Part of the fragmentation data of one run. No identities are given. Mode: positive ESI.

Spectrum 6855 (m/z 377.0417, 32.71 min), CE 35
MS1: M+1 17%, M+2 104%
<peaks>
(307.959;32)
(308.979;100)
</peaks>

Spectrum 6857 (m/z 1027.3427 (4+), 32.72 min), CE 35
<peaks>
(848.239;63)
(892.158;77)
(910.890;66)
(919.979;66)
(1007.524;88)
(1154.314;65)
(1207.417;91)
(1256.460;100)
(1257.192;96)
(1398.000;67)
</peaks>

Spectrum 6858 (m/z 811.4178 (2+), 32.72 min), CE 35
<peaks>
(666.031;19)
(680.060;74)
(681.000;16)
(722.654;20)
(736.365;100)
(737.040;90)
(787.909;23)
(788.680;16)
(793.192;14)
(1164.546;26)
</peaks>

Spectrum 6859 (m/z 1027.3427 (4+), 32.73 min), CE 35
<peaks>
(667.282;54)
(737.763;58)
(982.687;100)
(1029.113;25)
(1067.251;56)
(1125.930;54)
(1261.292;14)
(1517.483;17)
</peaks>

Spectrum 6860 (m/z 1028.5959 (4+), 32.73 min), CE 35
<peaks>
(891.757;64)
(892.626;47)
(950.835;78)
(1104.821;100)
(1135.956;51)
(1155.445;67)
(1163.458;62)
(1164.117;93)
(1164.780;58)
(1256.924;81)
</peaks>

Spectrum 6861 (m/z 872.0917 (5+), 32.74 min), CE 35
<peaks>
(520.223;5)
(576.851;11)
(801.921;16)
(830.071;4)
(965.741;4)
(1039.516;4)
(1068.920;100)
(1070.235;4)
(1106.632;6)
(1152.534;4)
</peaks>

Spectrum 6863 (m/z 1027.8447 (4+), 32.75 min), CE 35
<peaks>
(951.318;75)
(1007.138;67)
(1104.414;100)
(1134.257;65)
(1135.311;54)
(1163.203;62)
(1207.263;56)
(1247.506;54)
(1256.462;67)
(1320.309;93)
</peaks>

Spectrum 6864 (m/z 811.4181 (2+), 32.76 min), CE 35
<peaks>
(666.214;13)
(680.115;55)
(681.063;8)
(722.651;15)
(736.568;100)
(737.482;21)
(788.158;17)
(793.185;10)
(1164.550;18)
(1165.521;11)
</peaks>

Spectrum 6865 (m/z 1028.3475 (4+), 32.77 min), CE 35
<peaks>
(891.734;91)
(951.002;73)
(951.727;73)
(998.544;63)
(1104.356;81)
(1163.469;97)
(1164.281;100)
(1207.109;64)
(1256.567;83)
(1257.334;71)
</peaks>

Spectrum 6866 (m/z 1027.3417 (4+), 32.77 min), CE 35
<peaks>
(568.309;33)
(691.145;7)
(863.619;9)
(946.867;40)
(1011.081;100)
(1092.000;7)
(1218.433;10)
(1256.997;44)
(1314.207;10)
(1326.066;22)
</peaks>

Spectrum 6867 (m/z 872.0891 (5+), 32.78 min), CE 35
<peaks>
(520.324;5)
(568.036;4)
(576.893;10)
(801.860;11)
(965.789;6)
(1039.492;3)
(1068.958;100)
(1106.589;5)
(1144.289;3)
(1448.338;4)
</peaks>

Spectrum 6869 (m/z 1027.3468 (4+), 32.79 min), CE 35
<peaks>
(784.961;36)
(1048.005;50)
(1056.704;46)
(1163.473;43)
(1234.872;67)
(1256.445;59)
(1257.402;67)
(1270.793;48)
(1398.227;100)
(1615.140;33)
</peaks>

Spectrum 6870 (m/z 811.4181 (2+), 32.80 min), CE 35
<peaks>
(665.865;14)
(680.090;78)
(681.021;15)
(722.639;25)
(736.309;88)
(737.071;100)
(788.185;33)
(793.285;13)
(1164.543;28)
(1165.551;17)
</peaks>

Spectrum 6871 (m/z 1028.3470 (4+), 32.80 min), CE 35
<peaks>
(891.757;45)
(950.722;58)
(1007.516;41)
(1104.333;53)
(1105.092;39)
(1135.056;38)
(1154.764;33)
(1163.686;100)
(1256.460;43)
(1257.358;53)
</peaks>

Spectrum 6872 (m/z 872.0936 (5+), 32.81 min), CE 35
<peaks>
(520.430;5)
(567.913;3)
(576.803;10)
(801.858;11)
(830.192;4)
(965.717;6)
(1039.564;3)
(1068.928;100)
(1106.368;4)
(1152.635;3)
</peaks>

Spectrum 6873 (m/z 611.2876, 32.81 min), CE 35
<peaks>
(195.081;13)
(366.220;11)
(369.264;11)
(397.243;43)
(398.222;100)
(399.231;16)
(448.206;42)
(449.195;100)
(450.207;19)
(578.310;32)
</peaks>

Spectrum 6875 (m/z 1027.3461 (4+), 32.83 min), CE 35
<peaks>
(1105.168;26)
(1154.481;26)
(1234.864;62)
(1235.619;27)
(1256.516;56)
(1257.213;30)
(1270.360;45)
(1319.506;34)
(1320.284;36)
(1397.990;100)
</peaks>

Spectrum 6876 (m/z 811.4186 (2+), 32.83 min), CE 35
<peaks>
(680.097;47)
(680.980;11)
(722.641;13)
(736.636;100)
(737.542;13)
(788.138;17)
(793.236;9)
(801.752;8)
(1164.488;15)
(1165.571;9)
</peaks>

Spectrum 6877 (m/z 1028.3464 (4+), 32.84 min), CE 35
<peaks>
(892.164;62)
(950.881;77)
(951.678;43)
(998.266;67)
(1104.349;70)
(1105.105;50)
(1163.391;79)
(1164.064;74)
(1256.688;100)
(1398.076;51)
</peaks>

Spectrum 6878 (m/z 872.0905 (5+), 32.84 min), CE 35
<peaks>
(520.242;4)
(568.023;4)
(576.846;9)
(801.909;13)
(965.900;7)
(1068.309;4)
(1068.957;100)
(1070.302;4)
(1106.575;7)
(1152.564;4)
</peaks>

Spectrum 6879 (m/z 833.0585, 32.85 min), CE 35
<peaks>
(722.987;26)
(751.643;68)
(773.564;27)
(789.192;38)
(794.067;57)
(797.122;34)
(797.955;26)
(805.747;30)
(807.618;100)
(808.566;47)
</peaks>

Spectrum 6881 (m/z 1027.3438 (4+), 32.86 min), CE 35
<peaks>
(723.442;32)
(920.095;44)
(950.401;50)
(951.092;39)
(1104.497;93)
(1163.310;43)
(1234.970;96)
(1256.725;100)
(1320.448;53)
(1398.085;46)
</peaks>

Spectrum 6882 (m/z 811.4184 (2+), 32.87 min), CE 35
<peaks>
(666.101;12)
(680.112;48)
(722.683;15)
(736.601;100)
(737.474;18)
(788.134;18)
(793.188;7)
(1065.482;7)
(1164.562;16)
(1165.605;9)
</peaks>

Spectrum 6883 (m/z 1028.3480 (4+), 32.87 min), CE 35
<peaks>
(891.786;69)
(950.810;79)
(1007.381;46)
(1104.362;74)
(1105.135;47)
(1135.181;68)
(1155.211;60)
(1163.486;100)
(1164.303;62)
(1256.619;77)
</peaks>

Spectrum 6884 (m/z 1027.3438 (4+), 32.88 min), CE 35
<peaks>
(428.835;5)
(445.462;20)
(547.430;26)
(588.217;36)
(800.006;10)
(910.345;11)
(912.737;26)
(1003.866;100)
(1009.124;14)
(1257.099;36)
</peaks>

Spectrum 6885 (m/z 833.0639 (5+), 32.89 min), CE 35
<peaks>
(751.613;73)
(788.348;56)
(793.560;77)
(794.338;86)
(798.545;69)
(807.238;67)
(808.108;90)
(856.076;74)
(891.603;100)
(1083.561;69)
</peaks>

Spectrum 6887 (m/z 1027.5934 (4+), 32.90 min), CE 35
<peaks>
(585.425;82)
(591.658;58)
(633.387;73)
(667.827;54)
(1189.913;54)
(1207.068;52)
(1247.371;53)
(1257.056;100)
(1313.395;59)
(1396.586;78)
</peaks>

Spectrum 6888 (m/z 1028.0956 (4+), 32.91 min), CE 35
<peaks>
(789.543;40)
(891.684;82)
(951.131;43)
(998.158;41)
(1104.331;51)
(1134.854;30)
(1154.713;32)
(1163.576;100)
(1256.534;66)
(1257.331;52)
</peaks>

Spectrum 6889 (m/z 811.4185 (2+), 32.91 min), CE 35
<peaks>
(665.852;7)
(680.107;48)
(680.980;8)
(722.617;10)
(736.585;100)
(737.563;15)
(788.095;17)
(1065.426;7)
(1164.547;16)
(1165.547;10)
</peaks>

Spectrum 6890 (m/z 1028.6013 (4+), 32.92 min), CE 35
<peaks>
(891.792;74)
(950.935;99)
(998.495;58)
(1007.733;60)
(1104.353;76)
(1105.250;85)
(1135.848;56)
(1163.551;100)
(1164.238;70)
(1257.025;74)
</peaks>

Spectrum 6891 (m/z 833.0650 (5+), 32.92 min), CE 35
<peaks>
(751.719;51)
(789.557;33)
(794.012;55)
(798.677;36)
(807.609;100)
(855.751;32)
(887.292;29)
(891.827;41)
(1083.287;25)
(1084.195;30)
</peaks>

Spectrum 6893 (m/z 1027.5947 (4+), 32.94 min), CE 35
<peaks>
(699.884;35)
(740.063;51)
(887.192;27)
(1175.776;71)
(1234.560;41)
(1256.410;62)
(1257.387;88)
(1320.261;58)
(1339.860;42)
(1356.928;100)
</peaks>

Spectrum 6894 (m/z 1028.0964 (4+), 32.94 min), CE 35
<peaks>
(891.602;62)
(950.858;45)
(998.364;70)
(1007.388;75)
(1047.552;47)
(1104.188;58)
(1134.677;82)
(1154.556;45)
(1163.518;100)
(1256.687;85)
</peaks>

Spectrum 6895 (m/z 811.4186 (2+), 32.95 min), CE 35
<peaks>
(666.088;14)
(680.088;51)
(681.010;9)
(736.590;100)
(737.479;20)
(788.100;19)
(793.309;8)
(1164.557;16)
(1165.514;11)
(1221.577;7)
</peaks>

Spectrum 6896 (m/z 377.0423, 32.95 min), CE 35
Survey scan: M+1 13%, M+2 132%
<peaks>
(307.985;31)
(309.010;100)
</peaks>

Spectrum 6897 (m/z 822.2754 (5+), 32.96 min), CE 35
<peaks>
(723.148;46)
(751.678;100)
(770.148;46)
(788.226;34)
(789.526;43)
(864.660;58)
(869.329;63)
(900.267;56)
(1007.364;32)
(1047.761;32)
</peaks>

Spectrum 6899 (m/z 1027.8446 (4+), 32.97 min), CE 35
<peaks>
(864.791;43)
(891.686;33)
(920.439;22)
(951.297;29)
(1007.202;46)
(1154.722;23)
(1163.400;100)
(1256.438;61)
(1257.215;31)
(1398.071;35)
</peaks>

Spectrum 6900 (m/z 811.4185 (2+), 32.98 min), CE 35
<peaks>
(665.790;8)
(680.121;49)
(681.075;10)
(722.624;12)
(736.606;100)
(737.532;20)
(788.116;18)
(1065.442;8)
(1164.488;15)
(1165.545;11)
</peaks>

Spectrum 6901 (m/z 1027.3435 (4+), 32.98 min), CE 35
<peaks>
(521.676;16)
(863.558;100)
</peaks>

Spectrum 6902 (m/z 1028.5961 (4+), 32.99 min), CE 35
<peaks>
(891.825;47)
(950.891;73)
(951.560;51)
(1104.367;68)
(1105.049;44)
(1135.815;48)
(1163.564;79)
(1164.457;100)
(1207.803;44)
(1256.973;75)
</peaks>

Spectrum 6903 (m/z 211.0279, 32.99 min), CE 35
<peaks>
(169.139;10)
(173.104;11)
(182.100;19)
(193.168;12)
(194.078;24)
(195.010;100)
(196.202;11)
(197.093;10)
(199.039;7)
(202.124;8)
</peaks>

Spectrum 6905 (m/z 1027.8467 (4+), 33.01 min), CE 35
<peaks>
(950.609;40)
(973.501;28)
(1104.835;34)
(1163.127;34)
(1163.963;56)
(1207.072;27)
(1247.774;34)
(1256.051;29)
(1256.877;100)
(1294.916;35)
</peaks>

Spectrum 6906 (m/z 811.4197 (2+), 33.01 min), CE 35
<peaks>
(666.497;13)
(680.117;77)
(681.057;13)
(722.700;24)
(736.383;100)
(737.025;88)
(787.830;15)
(788.608;17)
(1164.547;26)
(1165.574;16)
</peaks>

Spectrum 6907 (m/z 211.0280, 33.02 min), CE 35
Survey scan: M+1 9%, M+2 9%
<peaks>
(125.159;4)
(175.132;7)
(183.037;9)
(189.996;16)
(192.242;6)
(193.122;25)
(193.907;8)
(194.973;100)
(196.222;8)
(197.051;9)
</peaks>

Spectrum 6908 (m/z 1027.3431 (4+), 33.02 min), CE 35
<peaks>
(509.247;29)
(567.955;31)
(766.506;74)
(913.305;73)
(1011.120;73)
(1304.264;51)
(1308.576;56)
(1404.934;100)
</peaks>

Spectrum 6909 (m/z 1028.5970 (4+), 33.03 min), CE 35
<peaks>
(892.206;79)
(951.366;100)
(1104.310;71)
(1105.157;89)
(1155.366;59)
(1163.482;86)
(1164.163;75)
(1164.823;58)
(1256.967;73)
(1257.803;61)
</peaks>

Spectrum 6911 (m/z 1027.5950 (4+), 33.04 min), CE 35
<peaks>
(562.319;36)
(567.928;69)
(1074.665;30)
(1134.417;40)
(1137.038;67)
(1176.532;31)
(1203.219;100)
(1237.812;38)
(1347.821;54)
(1470.387;28)
</peaks>

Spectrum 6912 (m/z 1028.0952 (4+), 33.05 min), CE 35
<peaks>
(891.713;63)
(920.268;40)
(950.653;54)
(998.493;50)
(1007.564;39)
(1104.807;63)
(1155.307;37)
(1163.298;83)
(1164.123;52)
(1256.656;100)
</peaks>

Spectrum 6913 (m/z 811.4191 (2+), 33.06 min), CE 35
<peaks>
(666.056;12)
(680.088;45)
(681.026;11)
(722.642;12)
(736.582;100)
(737.500;18)
(787.867;11)
(788.577;10)
(1164.533;16)
(1165.576;10)
</peaks>

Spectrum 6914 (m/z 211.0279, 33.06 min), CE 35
<peaks>
(97.077;8)
(139.817;6)
(155.024;5)
(169.162;21)
(175.064;6)
(181.892;9)
(182.989;12)
(195.000;100)
(196.981;9)
(198.864;10)
</peaks>

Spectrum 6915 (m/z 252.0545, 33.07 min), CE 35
<peaks>
(206.020;14)
(207.075;59)
(211.062;58)
(224.097;8)
(228.946;10)
(231.032;8)
(234.231;29)
(235.986;13)
(242.952;20)
(243.842;100)
</peaks>

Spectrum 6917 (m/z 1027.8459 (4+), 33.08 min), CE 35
<peaks>
(950.592;48)
(951.294;37)
(1007.362;42)
(1104.399;40)
(1134.976;44)
(1163.590;37)
(1207.209;77)
(1237.926;53)
(1247.583;54)
(1256.842;100)
</peaks>

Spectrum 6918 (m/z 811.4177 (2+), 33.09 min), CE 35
<peaks>
(666.506;9)
(680.073;46)
(681.041;10)
(722.605;14)
(736.602;100)
(737.462;17)
(788.105;16)
(793.252;8)
(1164.569;16)
(1165.562;10)
</peaks>

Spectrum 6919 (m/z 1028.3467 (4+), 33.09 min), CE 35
<peaks>
(891.796;50)
(951.164;94)
(998.433;35)
(1007.451;46)
(1104.811;60)
(1155.387;60)
(1163.464;83)
(1164.490;100)
(1256.893;58)
(1257.760;38)
</peaks>

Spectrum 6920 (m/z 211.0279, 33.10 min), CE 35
<peaks>
(155.120;11)
(169.107;16)
(182.099;11)
(189.996;22)
(190.839;13)
(192.957;16)
(195.093;100)
(195.967;11)
(197.019;20)
(199.156;13)
</peaks>

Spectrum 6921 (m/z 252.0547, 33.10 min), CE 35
<peaks>
(151.130;8)
(205.989;13)
(207.237;58)
(211.035;100)
(224.112;10)
(228.976;18)
(235.958;8)
(236.995;12)
(242.945;39)
(243.810;56)
</peaks>

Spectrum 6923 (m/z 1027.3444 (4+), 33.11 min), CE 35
<peaks>
(891.831;40)
(920.196;30)
(941.718;29)
(950.542;28)
(1104.552;25)
(1134.609;32)
(1135.397;25)
(1154.878;41)
(1256.573;100)
(1257.482;30)
</peaks>

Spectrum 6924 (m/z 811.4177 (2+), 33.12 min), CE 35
<peaks>
(666.077;11)
(680.087;47)
(681.015;10)
(722.578;11)
(736.624;100)
(737.531;16)
(788.081;17)
(1065.466;8)
(1164.510;16)
(1165.548;10)
</peaks>

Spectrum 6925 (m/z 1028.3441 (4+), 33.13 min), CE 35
<peaks>
(950.865;86)
(1007.733;78)
(1104.359;77)
(1105.299;95)
(1135.249;81)
(1155.133;100)
(1163.458;88)
(1164.061;94)
(1256.407;76)
(1257.338;89)
</peaks>

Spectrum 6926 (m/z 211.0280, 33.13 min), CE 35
<peaks>
(128.107;6)
(167.081;3)
(169.066;18)
(170.159;6)
(175.210;4)
(181.033;6)
(182.039;7)
(183.180;8)
(193.066;13)
(195.059;100)
</peaks>

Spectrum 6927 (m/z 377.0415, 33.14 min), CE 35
<peaks>
(307.987;33)
(309.021;100)
</peaks>

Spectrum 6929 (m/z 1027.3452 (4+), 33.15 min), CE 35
<peaks>
(865.028;42)
(891.538;52)
(950.794;50)
(998.362;54)
(1104.425;44)
(1155.199;43)
(1163.537;81)
(1190.628;57)
(1206.999;79)
(1256.350;100)
</peaks>

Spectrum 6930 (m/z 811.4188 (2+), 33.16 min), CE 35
<peaks>
(666.574;14)
(680.106;76)
(681.108;17)
(722.634;26)
(736.337;91)
(737.000;100)
(788.183;29)
(793.237;14)
(1164.533;27)
(1165.578;16)
</peaks>

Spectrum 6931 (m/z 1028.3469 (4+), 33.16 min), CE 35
<peaks>
(891.793;54)
(900.333;42)
(950.902;60)
(1104.581;100)
(1163.462;61)
(1164.333;61)
(1190.736;42)
(1207.358;53)
(1256.504;44)
(1257.379;60)
</peaks>

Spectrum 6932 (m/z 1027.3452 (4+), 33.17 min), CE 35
<peaks>
(366.279;11)
(560.542;30)
(698.778;13)
(824.289;16)
(912.854;14)
(979.128;100)
(1007.983;19)
(1110.061;24)
(1155.465;36)
(1257.823;10)
</peaks>

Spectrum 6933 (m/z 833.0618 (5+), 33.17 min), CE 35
<peaks>
(751.632;78)
(788.239;38)
(789.524;69)
(793.878;65)
(798.164;34)
(807.520;100)
(856.016;78)
(891.672;83)
(1083.556;57)
(1233.716;35)
</peaks>

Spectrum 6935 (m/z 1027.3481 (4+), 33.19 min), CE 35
<peaks>
(951.016;46)
(998.500;30)
(1007.662;33)
(1104.396;100)
(1135.303;29)
(1155.084;40)
(1163.004;55)
(1163.696;61)
(1232.887;32)
(1256.691;59)
</peaks>

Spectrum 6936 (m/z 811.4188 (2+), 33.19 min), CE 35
<peaks>
(666.040;14)
(680.090;53)
(722.582;9)
(736.626;100)
(737.553;17)
(787.836;8)
(788.596;12)
(801.770;7)
(1164.627;18)
(1165.639;9)
</peaks>

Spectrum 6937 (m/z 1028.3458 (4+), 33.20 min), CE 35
<peaks>
(892.075;93)
(951.301;90)
(1007.300;74)
(1008.117;63)
(1104.492;92)
(1105.231;85)
(1154.840;67)
(1163.422;62)
(1164.064;100)
(1257.475;96)
</peaks>

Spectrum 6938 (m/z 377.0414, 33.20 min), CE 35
<peaks>
(307.988;32)
(308.968;100)
</peaks>

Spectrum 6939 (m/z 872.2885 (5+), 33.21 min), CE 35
<peaks>
(520.495;5)
(562.683;3)
(576.747;7)
(801.980;12)
(965.848;6)
(1039.559;4)
(1068.331;5)
(1068.982;100)
(1106.608;9)
(1152.615;6)
</peaks>

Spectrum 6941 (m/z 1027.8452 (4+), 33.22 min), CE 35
<peaks>
(950.680;100)
(1007.043;40)
(1104.821;60)
(1106.793;42)
(1134.702;46)
(1154.819;52)
(1163.180;70)
(1207.241;36)
(1256.293;34)
(1256.902;45)
</peaks>

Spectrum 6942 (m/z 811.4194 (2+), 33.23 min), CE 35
<peaks>
(666.087;12)
(679.852;28)
(680.607;30)
(722.681;15)
(736.579;100)
(737.493;20)
(788.094;20)
(1065.491;8)
(1164.550;15)
(1165.596;11)
</peaks>

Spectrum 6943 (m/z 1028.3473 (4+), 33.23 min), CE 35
<peaks>
(950.788;64)
(951.610;100)
(1007.523;60)
(1104.389;68)
(1105.170;82)
(1135.223;77)
(1155.200;52)
(1163.521;86)
(1164.438;88)
(1256.740;67)
</peaks>

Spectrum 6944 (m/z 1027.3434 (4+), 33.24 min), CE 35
<peaks>
(615.899;21)
(853.243;15)
(900.191;20)
(998.921;21)
(1008.700;11)
(1009.391;13)
(1018.727;70)
(1175.872;27)
(1304.048;100)
(1957.317;39)
</peaks>

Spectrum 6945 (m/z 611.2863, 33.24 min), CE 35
<peaks>
(195.073;13)
(366.277;15)
(397.205;39)
(398.259;100)
(399.341;20)
(437.199;11)
(448.278;38)
(449.228;100)
(450.301;20)
(578.389;30)
</peaks>

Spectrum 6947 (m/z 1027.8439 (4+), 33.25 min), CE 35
<peaks>
(950.641;43)
(999.283;44)
(1104.358;83)
(1135.494;43)
(1154.904;100)
(1207.002;53)
(1256.298;42)
(1257.187;52)
(1312.842;45)
(1616.194;34)
</peaks>

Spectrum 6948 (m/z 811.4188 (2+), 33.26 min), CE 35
<peaks>
(666.042;11)
(679.873;30)
(680.540;28)
(723.150;13)
(736.597;100)
(737.496;23)
(788.138;17)
(1065.456;8)
(1164.517;20)
(1165.559;14)
</peaks>

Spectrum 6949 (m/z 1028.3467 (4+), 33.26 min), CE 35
<peaks>
(950.852;56)
(951.690;54)
(998.507;48)
(1104.323;67)
(1105.247;72)
(1135.329;53)
(1163.474;68)
(1164.332;90)
(1207.163;54)
(1256.838;100)
</peaks>

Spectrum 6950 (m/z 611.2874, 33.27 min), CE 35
<peaks>
(195.069;15)
(366.223;11)
(397.243;49)
(398.244;100)
(399.260;22)
(437.150;14)
(448.207;41)
(449.224;100)
(450.281;21)
(578.274;33)
</peaks>

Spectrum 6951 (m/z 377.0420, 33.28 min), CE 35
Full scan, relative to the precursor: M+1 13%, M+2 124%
<peaks>
(307.945;31)
(308.966;100)
</peaks>

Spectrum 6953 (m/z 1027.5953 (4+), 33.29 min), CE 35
<peaks>
(600.896;36)
(732.613;62)
(920.053;41)
(1007.070;27)
(1188.783;38)
(1203.320;31)
(1232.301;87)
(1256.755;100)
(1356.782;39)
(1466.700;29)
</peaks>

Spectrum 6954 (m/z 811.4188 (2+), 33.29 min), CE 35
<peaks>
(666.108;14)
(679.850;24)
(680.523;33)
(722.676;13)
(736.580;100)
(737.524;24)
(788.135;19)
(1065.494;8)
(1164.613;17)
(1165.627;8)
</peaks>

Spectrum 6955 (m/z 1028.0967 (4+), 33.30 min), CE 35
<peaks>
(950.667;68)
(951.562;58)
(998.401;80)
(1104.735;62)
(1154.497;38)
(1155.354;42)
(1163.416;57)
(1164.275;100)
(1207.062;60)
(1256.703;82)
</peaks>

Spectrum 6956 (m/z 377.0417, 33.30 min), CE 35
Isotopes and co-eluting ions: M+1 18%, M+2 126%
<peaks>
(308.025;37)
(308.989;100)
</peaks>

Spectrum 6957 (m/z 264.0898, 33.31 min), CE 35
<peaks>
(180.034;2)
(216.968;1)
(217.967;8)
(223.161;2)
(235.938;4)
(243.240;1)
(246.148;5)
(247.141;2)
(248.959;100)
(259.940;3)
</peaks>

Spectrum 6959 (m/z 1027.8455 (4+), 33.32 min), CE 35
<peaks>
(950.836;29)
(995.572;26)
(998.543;59)
(1007.867;27)
(1104.137;30)
(1135.426;25)
(1179.047;25)
(1190.558;51)
(1256.432;100)
(1274.874;25)
</peaks>

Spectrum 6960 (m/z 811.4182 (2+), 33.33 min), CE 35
<peaks>
(665.832;9)
(680.098;44)
(680.999;8)
(722.600;12)
(736.634;100)
(737.528;16)
(787.840;10)
(788.680;9)
(1164.578;18)
(1165.564;11)
</peaks>

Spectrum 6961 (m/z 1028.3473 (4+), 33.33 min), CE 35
<peaks>
(892.134;50)
(950.900;57)
(951.736;37)
(1007.374;28)
(1105.022;55)
(1135.885;31)
(1155.473;30)
(1163.914;100)
(1256.576;40)
(1257.568;56)
</peaks>

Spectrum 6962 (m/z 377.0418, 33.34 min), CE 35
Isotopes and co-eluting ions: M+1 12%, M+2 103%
<peaks>
(307.989;32)
(308.993;100)
</peaks>

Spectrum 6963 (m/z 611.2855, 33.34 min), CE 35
<peaks>
(195.082;14)
(366.222;12)
(397.251;42)
(398.257;100)
(399.356;13)
(437.163;14)
(448.272;43)
(449.236;94)
(450.308;19)
(578.253;32)
</peaks>

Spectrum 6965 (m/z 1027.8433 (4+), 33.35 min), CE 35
<peaks>
(950.927;44)
(990.344;41)
(998.898;38)
(1047.559;33)
(1104.359;42)
(1164.042;91)
(1181.595;39)
(1206.974;66)
(1248.421;45)
(1256.839;100)
</peaks>

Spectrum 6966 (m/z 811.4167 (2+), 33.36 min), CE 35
<peaks>
(665.776;9)
(680.085;51)
(681.017;8)
(722.654;15)
(736.586;100)
(737.576;17)
(788.060;16)
(793.244;8)
(1164.554;16)
(1165.552;9)
</peaks>

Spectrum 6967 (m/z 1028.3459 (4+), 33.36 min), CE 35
<peaks>
(950.884;59)
(951.646;50)
(1007.794;63)
(1104.488;82)
(1155.104;73)
(1163.476;76)
(1164.198;89)
(1207.341;88)
(1256.521;52)
(1257.281;100)
</peaks>

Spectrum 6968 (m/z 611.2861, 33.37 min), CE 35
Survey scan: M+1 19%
<peaks>
(195.033;12)
(366.160;11)
(397.272;45)
(398.277;89)
(399.350;19)
(437.286;11)
(448.244;47)
(449.236;100)
(450.279;23)
(578.246;28)
</peaks>

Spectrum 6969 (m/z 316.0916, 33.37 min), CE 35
<peaks>
(261.093;51)
(272.287;35)
(273.052;28)
(274.210;22)
(275.071;60)
(284.069;31)
(288.722;32)
(297.210;29)
(298.157;100)
(307.909;39)
</peaks>

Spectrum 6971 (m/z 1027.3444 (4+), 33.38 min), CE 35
<peaks>
(864.704;27)
(981.228;29)
(998.687;29)
(1007.414;71)
(1008.109;36)
(1057.219;39)
(1163.792;44)
(1181.876;42)
(1207.505;37)
(1256.820;100)
</peaks>

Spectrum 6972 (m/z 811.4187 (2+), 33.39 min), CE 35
<peaks>
(666.025;17)
(680.001;49)
(680.996;8)
(722.700;14)
(736.593;100)
(737.522;17)
(788.157;16)
(1065.505;8)
(1164.607;18)
(1165.644;11)
</peaks>

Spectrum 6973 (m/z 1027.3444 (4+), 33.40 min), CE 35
<peaks>
(610.555;64)
(756.552;57)
(799.939;68)
(846.416;58)
(881.321;50)
(1003.981;59)
(1198.120;65)
(1247.306;100)
(1356.736;42)
(1375.242;48)
</peaks>

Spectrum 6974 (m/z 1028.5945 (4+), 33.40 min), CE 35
<peaks>
(891.823;46)
(950.898;66)
(951.743;40)
(998.896;41)
(1105.193;63)
(1135.282;48)
(1155.698;38)
(1163.847;100)
(1164.840;35)
(1256.671;48)
</peaks>

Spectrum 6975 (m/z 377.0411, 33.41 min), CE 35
<peaks>
(307.962;36)
(309.048;100)
</peaks>

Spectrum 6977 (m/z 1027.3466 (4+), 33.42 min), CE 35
<peaks>
(789.770;51)
(1007.854;54)
(1047.689;48)
(1104.121;37)
(1154.925;97)
(1163.446;100)
(1203.351;43)
(1207.047;53)
(1256.698;52)
(1332.515;49)
</peaks>

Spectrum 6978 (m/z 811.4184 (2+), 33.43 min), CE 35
<peaks>
(666.575;16)
(680.133;78)
(680.990;18)
(722.619;20)
(736.312;98)
(737.050;100)
(788.156;34)
(1065.486;14)
(1164.539;29)
(1165.555;19)
</peaks>

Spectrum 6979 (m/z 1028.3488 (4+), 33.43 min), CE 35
<peaks>
(892.083;84)
(920.475;58)
(950.867;78)
(998.675;62)
(1104.324;97)
(1155.218;80)
(1163.446;83)
(1164.177;100)
(1207.424;54)
(1257.292;67)
</peaks>

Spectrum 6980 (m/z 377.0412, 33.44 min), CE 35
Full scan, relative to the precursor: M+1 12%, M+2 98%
<peaks>
(308.099;39)
(309.041;100)
</peaks>

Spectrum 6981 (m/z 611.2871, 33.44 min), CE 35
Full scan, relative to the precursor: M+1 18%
<peaks>
(195.096;12)
(366.254;15)
(397.225;52)
(398.222;100)
(399.289;22)
(437.239;15)
(448.240;51)
(449.250;99)
(450.308;23)
(578.276;36)
</peaks>

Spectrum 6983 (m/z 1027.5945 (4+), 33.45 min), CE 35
<peaks>
(865.492;48)
(1000.069;40)
(1009.238;46)
(1207.454;46)
(1232.345;54)
(1238.429;100)
(1247.226;37)
(1348.182;65)
(1355.952;56)
(1369.742;43)
</peaks>

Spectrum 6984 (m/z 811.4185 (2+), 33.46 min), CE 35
<peaks>
(666.025;26)
(680.081;87)
(681.060;21)
(723.038;17)
(736.310;100)
(736.911;94)
(737.573;33)
(788.639;26)
(1164.568;29)
(1165.548;18)
</peaks>

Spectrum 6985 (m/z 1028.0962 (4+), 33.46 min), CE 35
<peaks>
(891.886;59)
(900.673;65)
(950.657;51)
(998.573;66)
(1163.455;87)
(1164.132;69)
(1190.783;54)
(1207.231;59)
(1247.851;55)
(1256.461;100)
</peaks>

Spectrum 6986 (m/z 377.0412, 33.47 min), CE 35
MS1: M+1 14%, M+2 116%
<peaks>
(307.991;30)
(308.991;100)
</peaks>

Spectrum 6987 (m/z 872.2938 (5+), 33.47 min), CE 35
<peaks>
(520.214;7)
(576.918;11)
(801.959;13)
(965.595;4)
(1039.618;4)
(1068.414;8)
(1069.057;100)
(1070.462;4)
(1071.761;3)
(1106.593;7)
</peaks>

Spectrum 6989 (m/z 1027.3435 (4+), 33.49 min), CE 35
<peaks>
(900.339;30)
(998.686;50)
(1007.397;100)
(1048.520;33)
(1104.279;29)
(1155.467;43)
(1163.753;54)
(1207.725;34)
(1256.784;51)
(1270.189;29)
</peaks>

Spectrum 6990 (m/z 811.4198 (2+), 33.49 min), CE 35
<peaks>
(666.033;18)
(680.137;79)
(681.078;11)
(722.556;20)
(736.389;100)
(737.113;86)
(788.134;23)
(793.601;11)
(1164.546;24)
(1165.558;18)
</peaks>

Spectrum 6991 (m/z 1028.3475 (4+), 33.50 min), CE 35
<peaks>
(891.887;72)
(951.670;50)
(998.285;60)
(1104.442;67)
(1154.950;54)
(1163.490;96)
(1164.447;100)
(1190.749;58)
(1256.511;79)
(1257.192;79)
</peaks>

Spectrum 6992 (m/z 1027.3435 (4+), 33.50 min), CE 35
<peaks>
(679.418;42)
(710.400;45)
(882.245;43)
(997.530;100)
(1002.355;70)
(1009.504;84)
(1075.852;50)
(1200.059;47)
(1256.428;55)
(1324.436;46)
</peaks>

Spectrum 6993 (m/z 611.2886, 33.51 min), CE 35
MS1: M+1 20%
<peaks>
(195.034;12)
(366.150;12)
(397.246;43)
(398.222;98)
(399.239;16)
(437.175;14)
(448.261;46)
(449.266;100)
(450.248;18)
(578.229;34)
</peaks>

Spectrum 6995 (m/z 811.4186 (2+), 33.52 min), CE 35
<peaks>
(666.600;13)
(680.108;76)
(681.016;18)
(722.710;21)
(736.329;81)
(737.046;100)
(788.148;27)
(793.248;14)
(1164.588;24)
(1165.588;16)
</peaks>

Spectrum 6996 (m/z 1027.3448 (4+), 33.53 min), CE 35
<peaks>
(859.215;82)
(892.047;55)
(989.810;73)
(998.412;100)
(1155.801;56)
(1163.500;68)
(1177.428;78)
(1255.947;68)
(1357.053;100)
(1386.756;71)
</peaks>

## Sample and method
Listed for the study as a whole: Allium tuberosum, Allium fistulosum x Allium tuberosum, Allium fistulosum, blank sample
Mass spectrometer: LTQ-FT (Thermo Fisher Scientific)
This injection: organism: Allium tuberosum; tissue: leaf; cultivar: Kinumidori
Study: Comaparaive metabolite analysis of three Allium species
